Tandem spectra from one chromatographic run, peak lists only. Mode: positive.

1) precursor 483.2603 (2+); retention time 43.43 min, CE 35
TOP (>50%): 401.319 438.205 565.355. HIGH (20-50%): 424.253. MID (5-20%): 400.452 402.350 424.987 438.858 447.292 564.316 566.382. LOW (<5%): 377.364 589.440 687.472.

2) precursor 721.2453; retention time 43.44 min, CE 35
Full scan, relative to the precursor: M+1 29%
TOP (>50%): 271.151 421.316. HIGH (20-50%): 289.138 301.163 571.406 589.303. MID (5-20%): 247.184 253.184 385.178 403.255 469.208 487.231 703.328. LOW (<5%): 409.217.

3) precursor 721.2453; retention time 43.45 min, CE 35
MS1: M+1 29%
TOP (>50%): 271.123 421.268. HIGH (20-50%): 289.162 571.296 589.289. MID (5-20%): 272.149 301.102 385.247 403.238 409.186 422.372 487.243 572.299 590.358.

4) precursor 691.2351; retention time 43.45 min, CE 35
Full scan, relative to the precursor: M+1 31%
TOP (>50%): 289.216 421.346 559.217. HIGH (20-50%): 271.246. MID (5-20%): 385.335 403.327 541.286. LOW (<5%): 253.199 331.318 379.190 420.288 457.286 601.338 673.266.

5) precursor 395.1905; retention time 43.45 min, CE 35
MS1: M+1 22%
TOP (>50%): 376.984. HIGH (20-50%): 231.000. MID (5-20%): 146.919 248.932 340.957 351.180 359.085. LOW (<5%): 126.973 129.008 237.014 297.247 323.216 333.192 358.370.

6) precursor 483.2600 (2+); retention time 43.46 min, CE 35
TOP (>50%): 401.302 438.454 565.350. HIGH (20-50%): 424.282. MID (5-20%): 381.307 400.268 402.378 424.947 437.778 447.297 564.389 566.379 687.482. LOW (<5%): 377.373.

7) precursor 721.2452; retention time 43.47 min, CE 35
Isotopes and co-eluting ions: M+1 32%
TOP (>50%): 271.123 421.270. HIGH (20-50%): 289.212 301.198 571.315 589.410. MID (5-20%): 385.226 403.280 409.278 487.242 703.328. LOW (<5%): 247.195 343.273 367.344.

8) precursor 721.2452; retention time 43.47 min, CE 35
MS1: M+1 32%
TOP (>50%): 271.132 421.283. HIGH (20-50%): 289.196 571.320 589.337. MID (5-20%): 272.190 301.126 385.237 403.218 409.163 422.372 487.219 572.291 590.357.

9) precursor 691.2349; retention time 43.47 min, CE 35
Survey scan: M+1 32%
TOP (>50%): 421.241 559.297. HIGH (20-50%): 271.187 289.181. MID (5-20%): 385.324 403.176 541.309. LOW (<5%): 217.158 253.186 313.231 379.209 475.051 601.172 673.441.

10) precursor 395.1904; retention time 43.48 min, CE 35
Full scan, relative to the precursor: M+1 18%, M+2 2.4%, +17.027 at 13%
TOP (>50%): 377.110. HIGH (20-50%): 230.948. MID (5-20%): 128.989 146.959 248.891 341.218 351.119 359.172 376.389. LOW (<5%): 126.925 297.220 323.248 333.201 349.245.

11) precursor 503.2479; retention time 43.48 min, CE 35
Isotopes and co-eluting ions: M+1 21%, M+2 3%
TOP (>50%): 485.341. HIGH (20-50%): 323.149 441.397. MID (5-20%): 161.111 334.246 339.193 341.199 347.351 361.135 438.904 457.316 459.335 484.691 494.355.

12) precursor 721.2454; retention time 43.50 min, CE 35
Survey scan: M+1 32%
TOP (>50%): 271.158 421.366. HIGH (20-50%): 289.216 571.305 589.291. MID (5-20%): 301.128 385.304 403.384 409.190 487.264 703.328. LOW (<5%): 247.180 253.205 343.183.

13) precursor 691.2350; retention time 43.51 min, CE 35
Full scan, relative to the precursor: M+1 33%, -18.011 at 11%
TOP (>50%): 271.102 289.196 421.231 559.344. MID (5-20%): 385.271 403.347 541.302. LOW (<5%): 253.265 288.328 379.244 457.241 583.378 601.339 673.277.

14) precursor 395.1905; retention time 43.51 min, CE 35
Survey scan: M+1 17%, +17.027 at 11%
TOP (>50%): 377.028. HIGH (20-50%): 230.893. MID (5-20%): 129.032 146.947 248.921 333.053 341.123 351.078 359.223 376.348. LOW (<5%): 126.995 309.191 323.242 349.252.

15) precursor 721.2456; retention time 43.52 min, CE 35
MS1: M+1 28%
TOP (>50%): 271.147 421.308. HIGH (20-50%): 289.132 571.325 589.360. MID (5-20%): 253.154 301.065 385.183 403.272 409.238 487.265 703.384. LOW (<5%): 270.097 469.313.

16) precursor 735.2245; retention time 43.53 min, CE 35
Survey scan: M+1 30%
TOP (>50%): 651.211 691.265. LOW (<5%): 271.189 289.174 421.273 519.329 559.309 565.242 603.336 717.285.

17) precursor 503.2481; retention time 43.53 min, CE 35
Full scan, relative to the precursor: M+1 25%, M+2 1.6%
TOP (>50%): 485.262. HIGH (20-50%): 323.263. MID (5-20%): 339.253 341.214 381.144 414.981 441.210 442.983 457.291 458.971 467.286 475.344 484.357 489.301.

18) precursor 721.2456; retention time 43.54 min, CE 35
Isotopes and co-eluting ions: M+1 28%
TOP (>50%): 271.182 421.226. HIGH (20-50%): 289.168 571.309 589.316. MID (5-20%): 247.145 272.182 301.158 385.217 403.269 422.288 487.254 572.405 590.376.

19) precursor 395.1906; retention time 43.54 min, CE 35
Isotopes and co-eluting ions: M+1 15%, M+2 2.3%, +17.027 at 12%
TOP (>50%): 376.956. MID (5-20%): 128.984 146.983 231.009 249.006 333.140 340.948 351.165 358.942. LOW (<5%): 126.990 186.973 309.084 349.039 350.163.

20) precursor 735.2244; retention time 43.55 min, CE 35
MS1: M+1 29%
TOP (>50%): 691.306. HIGH (20-50%): 651.222. LOW (<5%): 271.128 289.235 421.310 519.197 559.262 565.192 603.290 717.386.

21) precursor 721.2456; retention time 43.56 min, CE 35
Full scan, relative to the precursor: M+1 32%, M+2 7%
TOP (>50%): 271.121 421.387. HIGH (20-50%): 289.067 301.148 403.205 571.275 589.327. MID (5-20%): 367.269 385.325 409.263 420.774 487.175 703.429. LOW (<5%): 469.115.

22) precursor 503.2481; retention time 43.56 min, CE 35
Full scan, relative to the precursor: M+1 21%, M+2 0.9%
TOP (>50%): 323.147 485.302. MID (5-20%): 275.216 311.171 339.180 371.185 441.299 443.182 455.326 459.335 465.417 467.351 484.669 488.246.

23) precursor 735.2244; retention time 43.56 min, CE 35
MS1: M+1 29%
TOP (>50%): 651.240 691.292. MID (5-20%): 652.205 692.350 717.267. LOW (<5%): 271.121 289.267 421.235 519.191 559.340 565.236 603.347.

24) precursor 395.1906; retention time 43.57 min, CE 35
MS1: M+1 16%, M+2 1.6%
TOP (>50%): 376.974. MID (5-20%): 146.945 231.010 249.033 341.068 351.098 359.131. LOW (<5%): 127.060 129.030 309.154 333.176 349.180 350.192 386.198.

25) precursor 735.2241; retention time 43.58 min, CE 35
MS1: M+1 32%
TOP (>50%): 651.230 691.303. MID (5-20%): 717.361. LOW (<5%): 271.110 289.220 403.265 421.290 519.191 559.451 565.145 603.162.

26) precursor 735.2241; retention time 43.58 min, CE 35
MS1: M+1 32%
TOP (>50%): 651.235 691.288. MID (5-20%): 652.193 692.313. LOW (<5%): 271.239 289.204 421.234 519.228 559.281 565.187 603.363 717.221.

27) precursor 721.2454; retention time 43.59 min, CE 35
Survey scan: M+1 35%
TOP (>50%): 271.199. HIGH (20-50%): 421.257 571.342 589.395. MID (5-20%): 289.229 301.198 385.139 403.239 487.215 703.415. LOW (<5%): 253.236 343.197 409.142 420.425.

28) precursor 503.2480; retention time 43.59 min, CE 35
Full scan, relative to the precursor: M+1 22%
TOP (>50%): 323.227 485.439. HIGH (20-50%): 311.168 341.276. MID (5-20%): 161.024 191.248 209.228 371.326 413.147 421.797 449.298 455.549 457.300 459.282.

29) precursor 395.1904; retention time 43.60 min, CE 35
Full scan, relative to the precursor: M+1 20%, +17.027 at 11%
TOP (>50%): 376.948. HIGH (20-50%): 351.189. MID (5-20%): 129.040 147.057 231.068 248.880 333.084 340.938 349.200 359.002. LOW (<5%): 127.068 187.044 309.213 385.325.

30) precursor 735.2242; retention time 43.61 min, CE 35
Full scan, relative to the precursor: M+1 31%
TOP (>50%): 651.196 691.273. MID (5-20%): 421.308. LOW (<5%): 271.115 289.222 519.220 559.362 565.257 603.327 717.345.

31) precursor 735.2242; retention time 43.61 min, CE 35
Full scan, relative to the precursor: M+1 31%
TOP (>50%): 651.231 691.311. MID (5-20%): 652.220 692.228. LOW (<5%): 271.175 289.096 421.286 519.307 559.410 565.255 603.260 717.277.

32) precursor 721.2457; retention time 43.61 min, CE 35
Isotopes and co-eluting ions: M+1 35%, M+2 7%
TOP (>50%): 271.104 421.348. HIGH (20-50%): 289.146 301.130 571.309 589.306. MID (5-20%): 253.062 385.266 403.223 409.269 487.170 703.324. LOW (<5%): 247.199 343.217.

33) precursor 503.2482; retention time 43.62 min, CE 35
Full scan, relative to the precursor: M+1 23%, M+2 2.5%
TOP (>50%): 323.185 485.179. HIGH (20-50%): 459.184. MID (5-20%): 291.136 311.227 317.146 340.963 353.193 377.292 399.479 443.392 456.821 467.296 494.516.

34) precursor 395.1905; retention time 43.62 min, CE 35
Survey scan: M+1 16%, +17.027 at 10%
TOP (>50%): 376.975. HIGH (20-50%): 351.209. MID (5-20%): 146.991 231.035 248.982 333.183 348.986 359.045. LOW (<5%): 126.993 129.012 309.053 341.349 350.301 386.332.

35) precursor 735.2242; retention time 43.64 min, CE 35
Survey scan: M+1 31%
TOP (>50%): 651.233 691.283. MID (5-20%): 421.207 717.228. LOW (<5%): 271.084 289.170 519.232 559.331 565.169 603.234.

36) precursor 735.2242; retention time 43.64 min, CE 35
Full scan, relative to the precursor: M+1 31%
TOP (>50%): 691.280. HIGH (20-50%): 651.235. MID (5-20%): 692.259. LOW (<5%): 271.195 289.247 421.339 519.167 559.390 565.211 603.289 652.211 717.249.

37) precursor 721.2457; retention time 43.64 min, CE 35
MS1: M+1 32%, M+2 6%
TOP (>50%): 271.183 421.310. HIGH (20-50%): 301.056 571.344 589.368. MID (5-20%): 247.156 253.159 289.297 385.219 403.190 409.206 487.327 703.209. LOW (<5%): 343.210.

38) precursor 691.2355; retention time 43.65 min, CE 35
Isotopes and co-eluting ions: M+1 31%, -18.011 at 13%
TOP (>50%): 421.247 559.229. HIGH (20-50%): 271.183 289.250. MID (5-20%): 403.249 541.419. LOW (<5%): 253.178 288.296 331.210 379.173 385.315 457.195 475.177 601.316.

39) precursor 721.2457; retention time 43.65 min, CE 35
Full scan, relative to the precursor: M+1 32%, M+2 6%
TOP (>50%): 271.143 421.284. HIGH (20-50%): 289.132 301.130 571.318 589.302. MID (5-20%): 272.267 385.201 403.217 409.137 422.309 487.201 572.261 590.423.

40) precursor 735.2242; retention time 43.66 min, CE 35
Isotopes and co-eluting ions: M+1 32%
TOP (>50%): 651.216 691.306. LOW (<5%): 271.168 289.199 421.294 519.187 559.240 565.197 603.190 717.392.

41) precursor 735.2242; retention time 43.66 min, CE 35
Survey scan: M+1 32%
TOP (>50%): 691.307. HIGH (20-50%): 651.222. MID (5-20%): 652.217 692.261 717.311. LOW (<5%): 271.208 289.102 421.249 519.236 559.330 565.143 718.358.

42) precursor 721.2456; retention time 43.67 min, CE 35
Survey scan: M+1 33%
TOP (>50%): 271.142 421.297. HIGH (20-50%): 289.168 571.323 589.247. MID (5-20%): 253.161 301.196 385.257 403.394 409.194 487.248. LOW (<5%): 247.212 273.200 703.398.

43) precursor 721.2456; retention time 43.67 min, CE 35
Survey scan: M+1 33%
TOP (>50%): 271.150 421.253. HIGH (20-50%): 289.124 571.311 589.327. MID (5-20%): 272.166 301.112 385.185 403.221 409.207 422.304 572.309 590.303 703.317.

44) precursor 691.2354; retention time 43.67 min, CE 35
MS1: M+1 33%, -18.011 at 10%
TOP (>50%): 421.271 559.370. HIGH (20-50%): 271.198 289.166. MID (5-20%): 541.227 558.575. LOW (<5%): 253.113 270.321 331.230 385.284 403.270 457.178 475.189 601.204.

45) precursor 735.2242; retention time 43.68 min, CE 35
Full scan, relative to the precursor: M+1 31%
TOP (>50%): 651.205 691.355. MID (5-20%): 421.287 717.377. LOW (<5%): 271.143 289.182 519.268 559.267 565.197 603.231.

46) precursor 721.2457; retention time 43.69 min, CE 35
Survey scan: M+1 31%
TOP (>50%): 271.108 421.277. HIGH (20-50%): 571.282 589.351. MID (5-20%): 247.111 253.119 289.129 301.115 343.186 385.195 403.228 409.200 487.276. LOW (<5%): 367.206.

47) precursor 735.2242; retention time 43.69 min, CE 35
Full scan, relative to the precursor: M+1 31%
TOP (>50%): 691.285. HIGH (20-50%): 651.202. MID (5-20%): 652.203 692.299 717.263. LOW (<5%): 271.198 289.153 421.244 519.194 559.322 565.205 603.312.

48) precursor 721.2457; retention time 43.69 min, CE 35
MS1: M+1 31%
TOP (>50%): 271.141 421.241. HIGH (20-50%): 289.188 301.093 571.351 589.307. MID (5-20%): 253.135 272.143 385.247 403.219 409.102 422.261 572.392 590.372.

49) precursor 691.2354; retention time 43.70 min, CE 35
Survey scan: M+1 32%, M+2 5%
TOP (>50%): 421.215 559.405. HIGH (20-50%): 271.247 289.112. MID (5-20%): 403.268 541.263 558.700. LOW (<5%): 204.994 313.175 331.317 379.127 385.363 475.133 601.269.

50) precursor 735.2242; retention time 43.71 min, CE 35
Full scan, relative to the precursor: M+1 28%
TOP (>50%): 651.204 691.268. MID (5-20%): 421.288. LOW (<5%): 271.171 289.079 519.184 565.120 603.375 717.167.

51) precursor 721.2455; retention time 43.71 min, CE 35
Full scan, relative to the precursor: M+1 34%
TOP (>50%): 271.101 421.266. HIGH (20-50%): 289.226 301.182 403.334 571.388 589.324. MID (5-20%): 253.127 385.223 409.243 487.204 703.371. LOW (<5%): 247.248 343.176.

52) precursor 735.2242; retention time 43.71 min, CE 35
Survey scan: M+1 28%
TOP (>50%): 651.254 691.299. MID (5-20%): 652.226 692.279 717.267. LOW (<5%): 271.164 289.214 421.265 519.158 559.351 565.134 603.301 718.297.

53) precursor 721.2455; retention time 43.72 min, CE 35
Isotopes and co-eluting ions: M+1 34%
TOP (>50%): 271.176 421.247. HIGH (20-50%): 571.373 589.290. MID (5-20%): 253.137 272.131 289.194 301.112 385.221 403.245 422.336 487.205 572.415 590.288.

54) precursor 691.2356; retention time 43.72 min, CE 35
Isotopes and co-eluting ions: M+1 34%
TOP (>50%): 421.222 559.236. HIGH (20-50%): 271.232 289.230. MID (5-20%): 541.287. LOW (<5%): 253.229 313.113 331.271 385.289 403.155 457.319 475.211 601.285 673.378.

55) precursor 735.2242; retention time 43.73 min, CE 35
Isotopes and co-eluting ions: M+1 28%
TOP (>50%): 691.288. HIGH (20-50%): 651.252. MID (5-20%): 421.338 717.274. LOW (<5%): 271.138 289.288 519.172 559.145 565.139 603.148.

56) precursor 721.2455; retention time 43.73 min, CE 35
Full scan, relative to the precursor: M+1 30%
TOP (>50%): 271.116 421.338. HIGH (20-50%): 571.343 589.362. MID (5-20%): 253.083 289.204 301.149 385.280 403.300 409.207 487.117. LOW (<5%): 247.197 273.272 703.506.

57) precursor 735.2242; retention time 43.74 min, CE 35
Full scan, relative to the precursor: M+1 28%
TOP (>50%): 651.262 691.310. MID (5-20%): 652.201 692.308 717.264. LOW (<5%): 271.144 289.223 421.260 519.268 559.350 565.177 603.333.

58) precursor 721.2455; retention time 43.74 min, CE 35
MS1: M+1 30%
TOP (>50%): 271.156 421.259. HIGH (20-50%): 289.143 571.332 589.298. MID (5-20%): 253.197 272.261 301.138 385.244 403.228 422.353 572.393 590.306 703.286.

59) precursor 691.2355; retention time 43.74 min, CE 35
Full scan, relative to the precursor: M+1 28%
TOP (>50%): 421.217 559.394. HIGH (20-50%): 271.146 289.178. MID (5-20%): 541.378 558.780. LOW (<5%): 253.143 313.140 379.260 385.262 403.246 457.182 475.148 601.369.

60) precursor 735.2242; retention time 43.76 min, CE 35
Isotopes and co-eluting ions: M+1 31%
TOP (>50%): 651.193 691.299. MID (5-20%): 421.273 717.310. LOW (<5%): 271.159 289.181 519.263 559.245 565.052 603.286.

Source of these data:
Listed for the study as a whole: Petroselinum crispum, blank sample
Instrument: LTQ-FT (Thermo Fisher Scientific)
Run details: organism: Petroselinum crispum; treatment: cultivation shelf grown, 15N labeled; tissue: shoot
Data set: LC-MS analysis of parsley
